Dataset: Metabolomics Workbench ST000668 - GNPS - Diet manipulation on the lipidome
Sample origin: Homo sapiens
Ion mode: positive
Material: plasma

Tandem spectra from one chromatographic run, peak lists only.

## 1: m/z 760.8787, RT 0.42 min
x=218.9424 | int=346
x=292.8754 | int=893
x=300.9457 | int=520
x=316.9206 | int=757
x=318.9174 | int=375
x=472.8551 | int=559
x=480.9274 | int=597
x=554.8558 | int=558
x=570.8321 | int=437
x=578.9012 | int=553
x=580.8997 | int=648
x=652.8339 | int=399
x=750.8126 | int=580
x=760.8773 | int=1000

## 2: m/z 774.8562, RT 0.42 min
x=218.9421 | int=320
x=234.9160 | int=244
x=300.9460 | int=379
x=316.9201 | int=1000
x=332.8937 | int=235
x=398.9225 | int=277
x=480.9252 | int=395
x=496.8985 | int=611
x=578.9015 | int=648
x=580.9008 | int=263
x=594.8759 | int=755
x=676.8809 | int=288
x=760.8815 | int=387
x=774.8572 | int=855

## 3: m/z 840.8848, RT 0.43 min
x=218.9417 | int=264
x=234.9152 | int=269
x=300.9469 | int=369
x=316.9196 | int=1000
x=398.9232 | int=280
x=480.9268 | int=517
x=496.9006 | int=548
x=562.9283 | int=266
x=578.9025 | int=583
x=594.8768 | int=433
x=676.8790 | int=273
x=760.8873 | int=241
x=774.8529 | int=640
x=840.8884 | int=606

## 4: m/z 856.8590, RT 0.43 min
x=300.9462 | int=550
x=316.9192 | int=1000
x=398.9240 | int=329
x=480.9240 | int=772
x=496.9002 | int=688
x=562.9287 | int=458
x=578.9034 | int=869
x=594.8757 | int=396
x=660.9038 | int=436
x=676.8778 | int=467
x=758.8813 | int=357
x=774.8547 | int=445
x=840.8860 | int=559
x=856.8568 | int=912

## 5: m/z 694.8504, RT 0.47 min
x=218.9410 | int=522
x=234.9142 | int=436
x=300.9465 | int=862
x=316.9188 | int=1000
x=398.9286 | int=223
x=414.8932 | int=399
x=425.1337 | int=819
x=464.9522 | int=412
x=480.9194 | int=403
x=496.9118 | int=316
x=512.8787 | int=436
x=562.9205 | int=296
x=563.2683 | int=242
x=578.9000 | int=273

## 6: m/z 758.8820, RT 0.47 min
x=218.9446 | int=307
x=234.9164 | int=304
x=300.9455 | int=588
x=316.9182 | int=672
x=332.8948 | int=383
x=398.9222 | int=189
x=425.1357 | int=1000
x=426.1394 | int=195
x=464.9665 | int=378
x=480.9207 | int=501
x=496.8958 | int=244
x=512.8651 | int=297
x=562.9152 | int=382
x=676.8649 | int=185

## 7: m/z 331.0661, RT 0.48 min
x=133.0998 | int=54
x=136.9397 | int=1000
x=150.1389 | int=55
x=162.1351 | int=57
x=218.9427 | int=259
x=234.9182 | int=120
x=243.0642 | int=89
x=278.2208 | int=169
x=287.0528 | int=64
x=295.2189 | int=56
x=296.2329 | int=120
x=317.1381 | int=88
x=317.2133 | int=197
x=331.0704 | int=240

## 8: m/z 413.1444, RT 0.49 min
x=121.0658 | int=28
x=147.0653 | int=37
x=263.0885 | int=12
x=267.1227 | int=119
x=281.1010 | int=24
x=331.0724 | int=18
x=331.1328 | int=17
x=347.0228 | int=12
x=347.1740 | int=39
x=353.0316 | int=20
x=369.1681 | int=32
x=387.1800 | int=1000
x=404.2076 | int=148
x=413.1461 | int=50

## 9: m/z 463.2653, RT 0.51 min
x=425.1362 | int=172
x=453.1674 | int=1000
x=463.2664 | int=270

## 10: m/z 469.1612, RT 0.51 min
x=409.1647 | int=23
x=425.1364 | int=171
x=453.0799 | int=11
x=453.1667 | int=1000
x=463.1399 | int=13
x=463.2666 | int=703
x=469.1603 | int=116

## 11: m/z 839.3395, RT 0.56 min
x=415.2104 | int=17
x=425.1357 | int=387
x=453.1660 | int=1000
x=460.2686 | int=22
x=500.3773 | int=13
x=521.3077 | int=68
x=839.3395 | int=180

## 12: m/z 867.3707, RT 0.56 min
x=425.1360 | int=37
x=451.7222 | int=37
x=453.1657 | int=1000
x=454.0577 | int=93
x=454.2451 | int=62
x=454.2901 | int=14
x=454.3795 | int=70
x=454.4102 | int=61
x=454.5558 | int=174
x=454.7209 | int=110
x=454.8805 | int=72
x=455.0575 | int=61
x=839.3403 | int=17
x=867.3681 | int=357

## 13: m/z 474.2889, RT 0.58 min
x=59.0625 | int=171
x=60.0649 | int=23
x=60.0823 | int=19
x=88.1130 | int=28
x=119.0852 | int=84
x=135.0802 | int=25
x=281.1375 | int=11
x=415.2126 | int=82
x=437.1941 | int=1000

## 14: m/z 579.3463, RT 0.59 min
x=175.1322 | int=29
x=184.0721 | int=20
x=233.1736 | int=23
x=437.1937 | int=43
x=473.2657 | int=41
x=474.2719 | int=62
x=475.1489 | int=18
x=499.2419 | int=23
x=516.3115 | int=15
x=534.3196 | int=275
x=541.3935 | int=145
x=558.3146 | int=92
x=558.4203 | int=390
x=579.3507 | int=1000

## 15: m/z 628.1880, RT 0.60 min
x=214.1792 | int=20
x=423.0007 | int=20
x=437.1919 | int=23
x=473.2670 | int=17
x=474.2730 | int=20
x=475.1460 | int=15
x=534.3188 | int=114
x=541.3966 | int=68
x=555.0947 | int=74
x=558.3167 | int=33
x=558.4203 | int=150
x=579.3506 | int=1000
x=611.1555 | int=262
x=628.1836 | int=172

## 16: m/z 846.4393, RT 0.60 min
x=119.0860 | int=146
x=135.0808 | int=50
x=281.1392 | int=137
x=295.1180 | int=33
x=397.2018 | int=33
x=413.8884 | int=22
x=415.2114 | int=1000
x=416.2434 | int=18
x=430.8594 | int=15
x=432.2381 | int=611
x=579.3506 | int=22
x=611.1569 | int=18
x=628.1828 | int=10
x=846.4415 | int=436

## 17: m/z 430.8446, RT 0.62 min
x=119.0844 | int=202
x=120.0873 | int=105
x=121.0929 | int=19
x=133.0639 | int=278
x=135.0802 | int=123
x=136.0830 | int=37
x=137.0858 | int=23
x=147.0632 | int=19
x=151.0754 | int=22
x=279.1157 | int=20
x=297.1286 | int=54
x=414.2009 | int=21
x=417.2181 | int=1000
x=417.2805 | int=41

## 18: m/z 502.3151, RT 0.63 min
x=88.0761 | int=16
x=88.1132 | int=951
x=119.0843 | int=16
x=133.0641 | int=34
x=135.0798 | int=15
x=297.1300 | int=26
x=415.2111 | int=30
x=417.2173 | int=285
x=417.2643 | int=16
x=431.2012 | int=11
x=502.3148 | int=1000

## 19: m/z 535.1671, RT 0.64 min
x=184.0720 | int=115
x=185.0767 | int=27
x=415.2124 | int=22
x=417.2162 | int=65
x=437.1907 | int=44
x=453.1666 | int=1000
x=502.3139 | int=962
x=516.3296 | int=414
x=517.3128 | int=15
x=535.1632 | int=84

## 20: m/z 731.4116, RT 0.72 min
x=317.2070 | int=25
x=415.2104 | int=90
x=437.1930 | int=1000
x=460.2683 | int=134
x=657.4761 | int=45
x=674.5021 | int=259
x=731.4096 | int=108

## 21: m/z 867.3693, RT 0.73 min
x=437.1930 | int=45
x=451.7222 | int=31
x=453.1660 | int=1000
x=454.0579 | int=29
x=454.2448 | int=47
x=454.3811 | int=26
x=454.4108 | int=18
x=454.5566 | int=123
x=454.7214 | int=26
x=454.8806 | int=25
x=455.0578 | int=14
x=867.3694 | int=365

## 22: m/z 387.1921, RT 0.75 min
x=83.0497 | int=19
x=175.0146 | int=366
x=227.0459 | int=29
x=231.0772 | int=49
x=235.0719 | int=26
x=257.0566 | int=16
x=258.0587 | int=26
x=275.0667 | int=97
x=313.1190 | int=90
x=314.1223 | int=323
x=331.1295 | int=1000
x=369.1812 | int=14
x=370.1854 | int=392
x=387.1925 | int=942

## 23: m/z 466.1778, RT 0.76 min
x=175.0145 | int=94
x=275.0674 | int=33
x=313.1196 | int=54
x=314.1227 | int=170
x=331.1295 | int=440
x=337.0232 | int=405
x=370.1853 | int=204
x=387.1921 | int=424
x=393.0859 | int=1000
x=397.0807 | int=24
x=449.1483 | int=843
x=449.2069 | int=37
x=453.1426 | int=51
x=466.1741 | int=219

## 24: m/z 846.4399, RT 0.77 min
x=119.0859 | int=92
x=135.0804 | int=24
x=281.1385 | int=71
x=295.1172 | int=14
x=397.2004 | int=15
x=415.2106 | int=1000
x=432.2380 | int=454
x=460.2677 | int=14
x=846.4420 | int=192

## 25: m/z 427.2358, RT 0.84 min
x=59.0623 | int=132
x=175.0148 | int=52
x=227.0462 | int=36
x=257.0571 | int=115
x=313.1196 | int=1000
x=368.0132 | int=17
x=369.1825 | int=939
x=373.1811 | int=18
x=386.2080 | int=108
x=427.2348 | int=181

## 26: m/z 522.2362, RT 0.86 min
x=260.9929 | int=56
x=337.0245 | int=117
x=393.0871 | int=485
x=449.1486 | int=1000
x=453.1680 | int=50
x=466.1749 | int=25
x=505.2112 | int=24
x=509.2050 | int=12
x=522.2386 | int=151

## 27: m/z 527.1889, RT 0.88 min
x=306.2502 | int=19
x=341.0929 | int=10
x=341.2082 | int=180
x=385.3115 | int=14
x=403.3214 | int=19
x=421.3309 | int=24
x=439.3380 | int=24
x=456.1691 | int=134
x=456.2839 | int=114
x=456.3573 | int=17
x=471.1304 | int=1000
x=492.3778 | int=13
x=527.1917 | int=562

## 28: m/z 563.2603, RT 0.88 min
x=59.0624 | int=137
x=341.2079 | int=57
x=421.3257 | int=13
x=439.3434 | int=10
x=456.1667 | int=65
x=456.2825 | int=55
x=471.1294 | int=1000
x=492.3813 | int=15
x=527.1918 | int=462
x=527.3395 | int=13
x=527.3714 | int=11
x=531.1809 | int=13
x=563.2628 | int=396

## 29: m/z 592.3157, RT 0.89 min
x=88.1127 | int=461
x=274.2734 | int=58
x=341.2083 | int=69
x=421.3311 | int=14
x=456.1690 | int=61
x=456.2810 | int=30
x=471.1291 | int=852
x=512.4089 | int=39
x=527.1910 | int=448
x=563.1386 | int=36
x=563.2634 | int=750
x=563.3627 | int=159
x=563.4294 | int=14
x=592.3145 | int=1000

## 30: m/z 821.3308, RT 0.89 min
x=274.2729 | int=58
x=407.1394 | int=92
x=407.1807 | int=393
x=423.1574 | int=36
x=437.1921 | int=544
x=449.1524 | int=36
x=453.1658 | int=509
x=471.1296 | int=399
x=512.4143 | int=40
x=527.1918 | int=254
x=563.2617 | int=374
x=563.3657 | int=72
x=592.3140 | int=1000
x=821.3363 | int=47

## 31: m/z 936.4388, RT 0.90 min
x=119.0853 | int=69
x=281.1362 | int=83
x=407.1815 | int=90
x=415.2107 | int=1000
x=432.2366 | int=334
x=437.1912 | int=142
x=449.1477 | int=491
x=453.1664 | int=127
x=471.1295 | int=46
x=522.2361 | int=243
x=563.2606 | int=48
x=592.3144 | int=120
x=821.3838 | int=73
x=936.4399 | int=408

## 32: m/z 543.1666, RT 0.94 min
x=184.0721 | int=15
x=260.9914 | int=19
x=337.0231 | int=88
x=393.0847 | int=173
x=413.0539 | int=12
x=414.0587 | int=21
x=449.1457 | int=222
x=453.1434 | int=18
x=469.1167 | int=32
x=470.1198 | int=130
x=487.1031 | int=515
x=509.2050 | int=13
x=526.1823 | int=203
x=543.1661 | int=1000

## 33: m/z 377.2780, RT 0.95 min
x=59.0624 | int=1000
x=137.0562 | int=16
x=292.9785 | int=11
x=324.2064 | int=16
x=333.2427 | int=25
x=357.1828 | int=410
x=357.2746 | int=19
x=377.2825 | int=137

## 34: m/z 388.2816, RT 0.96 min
x=119.0858 | int=68
x=133.0656 | int=58
x=175.0173 | int=85
x=189.1652 | int=62
x=292.9829 | int=107
x=315.1337 | int=278
x=325.2237 | int=45
x=357.1817 | int=1000
x=357.2290 | int=57
x=357.2872 | int=57
x=357.3181 | int=38
x=371.1953 | int=313
x=377.2760 | int=390
x=388.2846 | int=179

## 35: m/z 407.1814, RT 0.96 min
x=88.1134 | int=167
x=175.0141 | int=151
x=229.0818 | int=94
x=315.1364 | int=342
x=337.0211 | int=542
x=353.2675 | int=83
x=357.1839 | int=1000
x=371.1992 | int=530
x=377.2785 | int=355
x=388.2828 | int=107
x=393.0858 | int=821
x=393.1917 | int=167
x=393.2857 | int=97
x=407.1802 | int=768

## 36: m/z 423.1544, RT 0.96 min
x=175.0155 | int=101
x=315.1310 | int=261
x=337.0226 | int=379
x=350.1023 | int=88
x=357.1811 | int=583
x=371.1983 | int=373
x=371.2224 | int=83
x=377.2813 | int=255
x=388.2816 | int=122
x=393.0879 | int=646
x=393.1774 | int=85
x=406.1706 | int=83
x=407.1808 | int=1000
x=423.1571 | int=523

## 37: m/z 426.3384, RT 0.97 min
x=315.1366 | int=203
x=337.0225 | int=527
x=357.1826 | int=872
x=371.1992 | int=487
x=377.2825 | int=513
x=388.2864 | int=260
x=393.0877 | int=724
x=393.1926 | int=180
x=406.1653 | int=152
x=407.1379 | int=313
x=407.1807 | int=862
x=409.3161 | int=219
x=423.1551 | int=1000
x=426.3372 | int=231

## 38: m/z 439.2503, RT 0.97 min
x=119.0840 | int=456
x=315.1351 | int=223
x=337.0249 | int=501
x=341.2004 | int=259
x=357.1842 | int=642
x=371.1949 | int=191
x=371.2112 | int=195
x=393.0858 | int=691
x=393.2722 | int=236
x=407.1803 | int=1000
x=409.3098 | int=202
x=423.1565 | int=979
x=423.1792 | int=353
x=426.3429 | int=535

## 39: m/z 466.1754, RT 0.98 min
x=263.1266 | int=122
x=315.1311 | int=102
x=337.0230 | int=342
x=357.1825 | int=118
x=393.0861 | int=1000
x=397.1981 | int=142
x=407.1793 | int=258
x=423.1553 | int=301
x=426.3393 | int=102
x=439.1996 | int=110
x=442.2569 | int=456
x=449.1470 | int=767
x=457.2486 | int=340
x=466.1753 | int=158

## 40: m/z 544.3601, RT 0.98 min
x=88.1130 | int=113
x=337.0235 | int=304
x=357.1825 | int=88
x=393.0839 | int=1000
x=397.1967 | int=119
x=407.1802 | int=162
x=423.1585 | int=129
x=442.2566 | int=262
x=449.1471 | int=649
x=453.1395 | int=90
x=457.2468 | int=154
x=466.1691 | int=118
x=488.1019 | int=78
x=544.3625 | int=170

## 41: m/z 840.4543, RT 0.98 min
x=301.2155 | int=1000
x=336.2526 | int=260
x=337.0222 | int=193
x=393.0855 | int=519
x=407.1830 | int=97
x=442.2577 | int=164
x=449.1466 | int=831
x=457.2458 | int=104
x=466.1726 | int=105
x=509.2032 | int=89
x=522.2374 | int=162
x=544.1708 | int=140
x=544.3593 | int=215
x=840.4592 | int=230

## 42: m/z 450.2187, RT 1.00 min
x=119.0843 | int=492
x=133.0636 | int=622
x=235.1327 | int=139
x=251.1271 | int=790
x=287.0634 | int=156
x=301.2150 | int=789
x=338.0281 | int=164
x=343.1322 | int=455
x=393.0840 | int=168
x=394.0903 | int=346
x=399.1975 | int=455
x=433.1764 | int=238
x=444.2525 | int=1000
x=450.2131 | int=214

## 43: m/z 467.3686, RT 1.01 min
x=119.0860 | int=86
x=133.0639 | int=66
x=135.0798 | int=150
x=251.1281 | int=105
x=281.1402 | int=101
x=301.2165 | int=91
x=343.1245 | int=101
x=394.0896 | int=123
x=415.2117 | int=728
x=425.2304 | int=68
x=433.1823 | int=78
x=444.2519 | int=176
x=450.1502 | int=117
x=460.2686 | int=1000

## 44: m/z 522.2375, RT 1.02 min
x=260.9916 | int=31
x=337.0239 | int=61
x=393.0867 | int=286
x=415.2101 | int=15
x=449.1490 | int=1000
x=460.2692 | int=27
x=466.1743 | int=16
x=502.3135 | int=42
x=505.2170 | int=16
x=509.2064 | int=12
x=522.2382 | int=109

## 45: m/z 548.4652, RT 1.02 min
x=184.0726 | int=148
x=230.2477 | int=202
x=260.9901 | int=50
x=337.0232 | int=130
x=393.0859 | int=414
x=413.0545 | int=49
x=449.1482 | int=1000
x=453.1476 | int=37
x=469.1171 | int=238
x=509.2063 | int=87
x=522.2378 | int=122
x=525.1772 | int=291
x=542.2036 | int=56
x=542.3212 | int=415

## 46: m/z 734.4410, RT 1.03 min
x=184.0726 | int=110
x=230.2466 | int=541
x=337.0222 | int=148
x=393.0854 | int=415
x=413.0518 | int=62
x=449.1459 | int=1000
x=453.1442 | int=65
x=469.1162 | int=276
x=503.2311 | int=75
x=509.2031 | int=83
x=522.2440 | int=138
x=525.1788 | int=291
x=542.3226 | int=531
x=734.4467 | int=147

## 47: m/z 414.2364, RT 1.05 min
x=95.0504 | int=64
x=119.0850 | int=511
x=133.0649 | int=225
x=135.0796 | int=169
x=159.1153 | int=105
x=187.1112 | int=280
x=233.1159 | int=225
x=247.1328 | int=69
x=263.1270 | int=850
x=373.2354 | int=95
x=397.1998 | int=625
x=400.2067 | int=119
x=406.3296 | int=199
x=414.2392 | int=1000

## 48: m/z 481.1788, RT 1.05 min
x=133.0652 | int=62
x=135.0796 | int=90
x=187.1114 | int=112
x=233.1172 | int=83
x=263.1269 | int=789
x=313.1227 | int=59
x=373.2352 | int=84
x=397.1978 | int=595
x=400.2130 | int=85
x=406.3314 | int=85
x=414.2396 | int=1000
x=414.3322 | int=63
x=425.1118 | int=68
x=481.1827 | int=279

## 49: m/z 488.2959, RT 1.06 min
x=119.0846 | int=158
x=133.0647 | int=88
x=135.0793 | int=91
x=159.1156 | int=96
x=187.1118 | int=183
x=233.1176 | int=89
x=263.1264 | int=578
x=397.2006 | int=554
x=400.2026 | int=112
x=414.2390 | int=1000
x=425.1119 | int=191
x=425.2270 | int=101
x=481.1828 | int=449
x=488.3013 | int=243

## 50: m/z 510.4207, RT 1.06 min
x=159.1162 | int=235
x=187.1133 | int=257
x=233.1144 | int=157
x=263.1261 | int=442
x=397.1993 | int=659
x=414.2387 | int=1000
x=415.2041 | int=157
x=425.1141 | int=166
x=457.3654 | int=164
x=475.3747 | int=323
x=481.1904 | int=656
x=488.2979 | int=706
x=488.3493 | int=476
x=493.3911 | int=269

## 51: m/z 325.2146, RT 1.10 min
x=128.0638 | int=45
x=130.9388 | int=70
x=149.0254 | int=39
x=161.1342 | int=53
x=167.0836 | int=31
x=186.9991 | int=99
x=212.2374 | int=42
x=213.0871 | int=30
x=230.2462 | int=1000
x=263.2346 | int=44
x=280.0982 | int=35
x=299.1935 | int=58
x=299.2568 | int=203
x=325.2141 | int=145

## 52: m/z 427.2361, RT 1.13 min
x=59.0621 | int=393
x=149.0231 | int=633
x=159.0809 | int=142
x=209.0781 | int=116
x=215.1396 | int=298
x=274.2739 | int=1000
x=279.0914 | int=153
x=313.1172 | int=688
x=369.1861 | int=244
x=373.1785 | int=158
x=386.2072 | int=286
x=407.1447 | int=243
x=407.1809 | int=154
x=427.2343 | int=193

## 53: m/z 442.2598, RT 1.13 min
x=119.0859 | int=352
x=133.0641 | int=175
x=135.0793 | int=185
x=149.0212 | int=187
x=215.1413 | int=172
x=263.1269 | int=454
x=274.2732 | int=588
x=279.1013 | int=91
x=313.1202 | int=356
x=369.1855 | int=97
x=386.2051 | int=148
x=397.2001 | int=1000
x=427.2307 | int=215
x=442.2567 | int=352

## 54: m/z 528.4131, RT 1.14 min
x=184.0726 | int=458
x=263.1255 | int=31
x=274.2727 | int=22
x=311.2566 | int=23
x=397.1991 | int=77
x=442.2579 | int=35
x=468.3069 | int=179
x=473.2614 | int=84
x=473.3183 | int=19
x=475.3756 | int=19
x=476.3104 | int=57
x=494.3223 | int=1000
x=511.3991 | int=23
x=528.4080 | int=72

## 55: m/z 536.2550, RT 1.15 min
x=184.0726 | int=223
x=393.0825 | int=58
x=397.1983 | int=80
x=427.2488 | int=58
x=449.1471 | int=110
x=468.3054 | int=179
x=473.2628 | int=65
x=476.3102 | int=115
x=494.3214 | int=1000
x=501.3871 | int=63
x=515.3516 | int=72
x=528.4109 | int=92
x=532.2789 | int=64
x=532.3851 | int=330

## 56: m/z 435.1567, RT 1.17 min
x=119.0869 | int=93
x=149.0228 | int=1000
x=165.1293 | int=141
x=167.0328 | int=270
x=184.0735 | int=83
x=209.0797 | int=222
x=256.2625 | int=302
x=301.1400 | int=642
x=301.1612 | int=249
x=318.3002 | int=800
x=321.2422 | int=451
x=391.1629 | int=141
x=391.2888 | int=241
x=435.1585 | int=986

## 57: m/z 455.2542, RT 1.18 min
x=59.0629 | int=1000
x=149.0238 | int=232
x=209.0832 | int=49
x=256.2650 | int=83
x=301.1398 | int=160
x=318.2966 | int=267
x=321.2398 | int=144
x=355.2866 | int=32
x=391.1586 | int=22
x=391.1805 | int=41
x=391.2442 | int=22
x=391.2819 | int=37
x=435.1565 | int=517
x=455.2556 | int=93

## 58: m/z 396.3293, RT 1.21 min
x=57.0714 | int=55
x=89.0594 | int=138
x=133.0822 | int=169
x=145.1090 | int=264
x=149.0222 | int=1000
x=159.1115 | int=184
x=173.1390 | int=192
x=177.0919 | int=292
x=239.1481 | int=339
x=303.2309 | int=891
x=303.2653 | int=254
x=307.2637 | int=384
x=379.3114 | int=996

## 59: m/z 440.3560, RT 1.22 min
x=133.0624 | int=36
x=133.1006 | int=36
x=135.0796 | int=64
x=149.0961 | int=42
x=156.0936 | int=23
x=157.0985 | int=28
x=161.0975 | int=32
x=199.1098 | int=38
x=207.1016 | int=201
x=263.1252 | int=232
x=283.1753 | int=66
x=379.3029 | int=25
x=397.1983 | int=1000
x=419.1837 | int=307

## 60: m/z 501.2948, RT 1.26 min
x=59.0622 | int=522
x=184.0716 | int=476
x=399.2029 | int=55
x=405.1641 | int=179
x=411.3271 | int=49
x=413.3059 | int=195
x=447.3566 | int=55
x=464.3099 | int=88
x=465.2215 | int=468
x=465.2511 | int=52
x=465.3561 | int=113
x=482.2014 | int=90
x=482.3219 | int=1000
x=501.2941 | int=258

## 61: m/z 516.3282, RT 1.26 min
x=119.0853 | int=113
x=184.0731 | int=253
x=231.1053 | int=67
x=399.2293 | int=70
x=399.2614 | int=75
x=405.1665 | int=259
x=413.3001 | int=184
x=447.3662 | int=74
x=457.2308 | int=262
x=465.2245 | int=558
x=465.3681 | int=152
x=482.1925 | int=140
x=482.3232 | int=1000
x=501.2945 | int=565

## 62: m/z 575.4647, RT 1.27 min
x=405.1684 | int=24
x=413.3047 | int=35
x=447.3388 | int=17
x=457.2296 | int=60
x=464.3120 | int=24
x=465.2262 | int=71
x=465.3452 | int=26
x=482.3216 | int=178
x=499.2200 | int=190
x=501.2931 | int=65
x=516.3064 | int=145
x=516.3715 | int=17
x=558.2944 | int=1000
x=575.4662 | int=42

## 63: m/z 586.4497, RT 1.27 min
x=133.0851 | int=30
x=413.3031 | int=42
x=415.2522 | int=31
x=425.2576 | int=37
x=457.2328 | int=63
x=465.2213 | int=68
x=482.3197 | int=177
x=499.2220 | int=193
x=501.2915 | int=74
x=516.3047 | int=174
x=558.2927 | int=1000
x=558.4326 | int=25
x=575.4606 | int=74
x=586.4526 | int=181

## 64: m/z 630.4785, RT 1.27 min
x=133.0841 | int=67
x=415.2538 | int=69
x=425.2502 | int=93
x=457.2281 | int=87
x=465.2153 | int=96
x=482.3267 | int=188
x=499.2217 | int=182
x=501.2959 | int=81
x=516.3053 | int=80
x=558.2940 | int=1000
x=575.3892 | int=60
x=575.4678 | int=60
x=586.4521 | int=247
x=630.4781 | int=340

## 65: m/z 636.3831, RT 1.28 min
x=177.1106 | int=51
x=184.0723 | int=149
x=415.2499 | int=68
x=457.2307 | int=80
x=459.2773 | int=51
x=465.2316 | int=69
x=482.3214 | int=104
x=499.2233 | int=173
x=501.2989 | int=67
x=516.3083 | int=152
x=558.2919 | int=1000
x=586.4486 | int=292
x=630.4764 | int=359
x=636.3877 | int=339

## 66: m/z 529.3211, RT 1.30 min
x=184.0729 | int=157
x=311.2610 | int=22
x=327.1935 | int=28
x=337.2726 | int=61
x=385.2710 | int=103
x=467.2725 | int=61
x=476.3174 | int=96
x=478.2938 | int=64
x=494.3203 | int=1000
x=498.4035 | int=45
x=508.2781 | int=20
x=518.3210 | int=55
x=526.2951 | int=178
x=526.3430 | int=163

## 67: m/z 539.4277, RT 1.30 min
x=184.0729 | int=109
x=327.2000 | int=32
x=337.2715 | int=63
x=385.2705 | int=114
x=467.2749 | int=85
x=476.3136 | int=91
x=478.2900 | int=38
x=494.3195 | int=1000
x=498.3978 | int=55
x=518.3345 | int=44
x=521.4259 | int=31
x=526.2920 | int=250
x=526.3450 | int=165
x=529.3190 | int=51

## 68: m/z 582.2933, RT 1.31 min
x=146.9823 | int=39
x=383.2561 | int=36
x=467.2821 | int=53
x=476.3081 | int=48
x=494.3223 | int=536
x=498.3995 | int=89
x=502.3300 | int=47
x=507.2470 | int=571
x=523.2198 | int=80
x=526.2897 | int=136
x=526.3423 | int=77
x=529.3301 | int=41
x=566.3202 | int=1000
x=582.2940 | int=325

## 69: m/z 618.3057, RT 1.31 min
x=473.1930 | int=90
x=494.3217 | int=370
x=502.2575 | int=76
x=507.2475 | int=366
x=523.2221 | int=100
x=526.2945 | int=110
x=526.3499 | int=58
x=531.2474 | int=232
x=558.2842 | int=114
x=566.3226 | int=841
x=582.2957 | int=395
x=590.3209 | int=390
x=590.4232 | int=242
x=618.3058 | int=1000

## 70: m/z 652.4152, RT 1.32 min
x=184.0727 | int=426
x=494.3235 | int=130
x=502.2625 | int=49
x=507.2470 | int=129
x=523.2255 | int=43
x=526.2920 | int=38
x=531.2465 | int=66
x=558.2850 | int=106
x=566.3198 | int=287
x=582.2936 | int=171
x=590.3190 | int=117
x=590.4266 | int=95
x=618.3051 | int=554
x=652.4146 | int=1000

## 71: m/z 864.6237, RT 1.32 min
x=184.0727 | int=301
x=494.3228 | int=65
x=507.2425 | int=72
x=520.3394 | int=80
x=531.2476 | int=38
x=558.2882 | int=49
x=566.3184 | int=135
x=582.2906 | int=62
x=590.3144 | int=74
x=590.4305 | int=27
x=618.3044 | int=259
x=652.4163 | int=1000
x=679.4099 | int=54
x=864.6207 | int=688

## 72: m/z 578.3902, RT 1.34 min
x=104.1074 | int=13
x=124.9986 | int=11
x=184.0729 | int=339
x=395.1005 | int=13
x=451.1623 | int=70
x=485.2547 | int=17
x=502.3273 | int=45
x=520.3390 | int=1000
x=526.3277 | int=80
x=544.3389 | int=840
x=561.2707 | int=45
x=578.3930 | int=101

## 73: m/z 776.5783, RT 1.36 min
x=133.0853 | int=41
x=177.1123 | int=26
x=184.0728 | int=162
x=520.3382 | int=66
x=544.3389 | int=17
x=591.3558 | int=107
x=666.4310 | int=1000
x=759.5490 | int=14
x=776.5706 | int=979

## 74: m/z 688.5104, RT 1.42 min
x=133.0850 | int=42
x=177.1110 | int=25
x=184.0720 | int=13
x=221.1373 | int=8
x=459.2784 | int=9
x=483.2468 | int=114
x=503.3044 | int=169
x=505.3473 | int=54
x=542.3206 | int=141
x=629.3398 | int=75
x=653.2972 | int=11
x=671.3067 | int=14
x=671.4921 | int=17
x=688.5183 | int=1000

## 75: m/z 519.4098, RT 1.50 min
x=124.9994 | int=31
x=146.9814 | int=202
x=147.9848 | int=18
x=184.0728 | int=818
x=313.2741 | int=97
x=314.2767 | int=253
x=459.2474 | int=134
x=460.2504 | int=715
x=478.3297 | int=59
x=483.2481 | int=29
x=496.3394 | int=1000
x=501.3928 | int=58
x=502.3290 | int=42
x=517.6845 | int=17

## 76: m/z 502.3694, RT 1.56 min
x=283.1737 | int=113
x=284.1799 | int=145
x=291.2295 | int=172
x=313.2728 | int=131
x=359.2054 | int=184
x=397.3454 | int=96
x=415.3576 | int=577
x=433.3679 | int=528
x=443.2726 | int=444
x=451.3799 | int=162
x=452.3631 | int=112
x=469.3257 | int=284
x=469.3879 | int=1000
x=485.3438 | int=439

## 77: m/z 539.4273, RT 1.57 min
x=313.2751 | int=50
x=359.2080 | int=71
x=361.2720 | int=52
x=415.3555 | int=136
x=433.3675 | int=134
x=443.2767 | int=170
x=469.3305 | int=53
x=469.3903 | int=234
x=485.3447 | int=235
x=502.2970 | int=99
x=502.3540 | int=1000
x=503.4105 | int=141
x=504.4165 | int=65
x=521.4174 | int=304

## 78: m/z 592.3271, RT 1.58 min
x=119.0854 | int=135
x=279.2328 | int=208
x=391.3544 | int=104
x=443.2697 | int=151
x=469.3854 | int=188
x=485.3454 | int=126
x=502.3552 | int=1000
x=503.4026 | int=221
x=504.4095 | int=214
x=521.4151 | int=553
x=533.2631 | int=229
x=539.4260 | int=200
x=557.4529 | int=380
x=592.3330 | int=747

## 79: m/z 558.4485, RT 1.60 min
x=133.0849 | int=14
x=184.0727 | int=190
x=372.2296 | int=21
x=373.2323 | int=27
x=523.4313 | int=21
x=528.3427 | int=72
x=541.4296 | int=15
x=546.3546 | int=1000
x=558.4464 | int=146

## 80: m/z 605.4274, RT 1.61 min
x=133.0858 | int=18
x=177.1109 | int=25
x=327.2011 | int=11
x=371.2277 | int=14
x=415.2530 | int=238
x=459.2500 | int=13
x=518.3224 | int=24
x=546.3527 | int=31
x=547.3575 | int=19
x=558.4435 | int=13
x=583.4419 | int=42
x=600.3194 | int=17
x=600.4678 | int=1000
x=605.4232 | int=475

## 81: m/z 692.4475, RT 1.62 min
x=133.0851 | int=15
x=177.1125 | int=19
x=184.0729 | int=209
x=415.2535 | int=16
x=459.2798 | int=187
x=518.3163 | int=16
x=600.4656 | int=61
x=605.4218 | int=96
x=621.3973 | int=130
x=627.4696 | int=32
x=644.3243 | int=12
x=644.3842 | int=11
x=644.4936 | int=1000
x=692.4492 | int=626

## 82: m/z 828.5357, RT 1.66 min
x=184.0724 | int=205
x=371.2273 | int=59
x=498.3419 | int=23
x=518.3203 | int=13
x=521.4217 | int=28
x=522.3550 | int=29
x=539.4185 | int=40
x=556.4388 | int=642
x=559.4651 | int=13
x=577.3683 | int=856
x=577.4786 | int=112
x=792.5175 | int=18
x=810.5253 | int=226
x=828.5348 | int=1000

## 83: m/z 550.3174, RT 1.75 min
x=119.0856 | int=273
x=133.0642 | int=71
x=135.0801 | int=38
x=184.0726 | int=90
x=237.1635 | int=120
x=309.1326 | int=61
x=429.3178 | int=853
x=496.3392 | int=37
x=515.4094 | int=35
x=522.3527 | int=39
x=533.2875 | int=345
x=533.3444 | int=1000
x=533.4242 | int=39
x=550.3146 | int=163

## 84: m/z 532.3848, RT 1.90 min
x=124.9995 | int=29
x=127.1114 | int=22
x=146.9806 | int=21
x=184.0737 | int=625
x=227.1275 | int=141
x=327.2528 | int=222
x=339.2887 | int=41
x=371.2430 | int=523
x=473.2632 | int=113
x=497.3471 | int=247
x=504.3445 | int=180
x=515.3590 | int=48
x=522.3555 | int=1000
x=532.3812 | int=379

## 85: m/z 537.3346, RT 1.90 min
x=189.1116 | int=33
x=227.1274 | int=158
x=327.2522 | int=253
x=327.2868 | int=59
x=371.2428 | int=538
x=393.2240 | int=46
x=473.2636 | int=176
x=497.3471 | int=259
x=504.3453 | int=63
x=515.3529 | int=36
x=522.3550 | int=445
x=532.3376 | int=305
x=532.3811 | int=272
x=537.3391 | int=1000

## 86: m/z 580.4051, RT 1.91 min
x=133.0853 | int=46
x=177.1116 | int=47
x=184.0723 | int=61
x=283.1750 | int=19
x=327.2009 | int=23
x=371.2270 | int=398
x=485.2632 | int=37
x=522.3547 | int=224
x=544.3359 | int=84
x=553.4284 | int=41
x=560.3073 | int=29
x=570.3539 | int=17
x=570.4567 | int=1000
x=580.4033 | int=25

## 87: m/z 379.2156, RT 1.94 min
x=127.0858 | int=12
x=203.0556 | int=15
x=250.9716 | int=19
x=306.1455 | int=15
x=319.1953 | int=252
x=336.1291 | int=48
x=337.2030 | int=1000
x=355.2204 | int=39
x=360.2184 | int=41
x=362.2010 | int=13
x=377.2345 | int=35
x=379.2145 | int=93

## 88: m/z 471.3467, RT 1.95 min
x=153.1264 | int=29
x=297.2424 | int=42
x=319.1937 | int=229
x=337.2026 | int=818
x=351.2165 | int=38
x=355.2106 | int=54
x=360.2208 | int=89
x=377.2327 | int=103
x=379.2514 | int=1000
x=379.2942 | int=38
x=380.2616 | int=43
x=436.3605 | int=24
x=439.3090 | int=27
x=471.3435 | int=511

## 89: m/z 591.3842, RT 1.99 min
x=531.3865 | int=472
x=532.2747 | int=81
x=556.4431 | int=39
x=557.4501 | int=14
x=559.4736 | int=21
x=573.4483 | int=14
x=574.4442 | int=19
x=574.4667 | int=17
x=575.4116 | int=1000
x=577.3331 | int=96
x=577.3671 | int=22
x=577.4173 | int=127
x=577.4800 | int=125
x=591.3876 | int=796

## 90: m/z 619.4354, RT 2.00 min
x=531.3865 | int=271
x=532.2782 | int=44
x=538.4367 | int=18
x=556.4435 | int=49
x=559.4670 | int=19
x=574.4543 | int=48
x=575.4110 | int=638
x=577.3348 | int=96
x=577.4194 | int=79
x=577.4810 | int=90
x=591.3337 | int=34
x=591.3857 | int=1000
x=591.4559 | int=144
x=619.4354 | int=696

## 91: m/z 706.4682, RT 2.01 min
x=184.0725 | int=369
x=531.3848 | int=69
x=532.3428 | int=19
x=575.4128 | int=111
x=575.4651 | int=31
x=577.3340 | int=18
x=577.4221 | int=13
x=591.3870 | int=195
x=591.4541 | int=24
x=619.3507 | int=15
x=619.4395 | int=337
x=638.4360 | int=1000
x=638.5340 | int=142
x=706.4611 | int=244
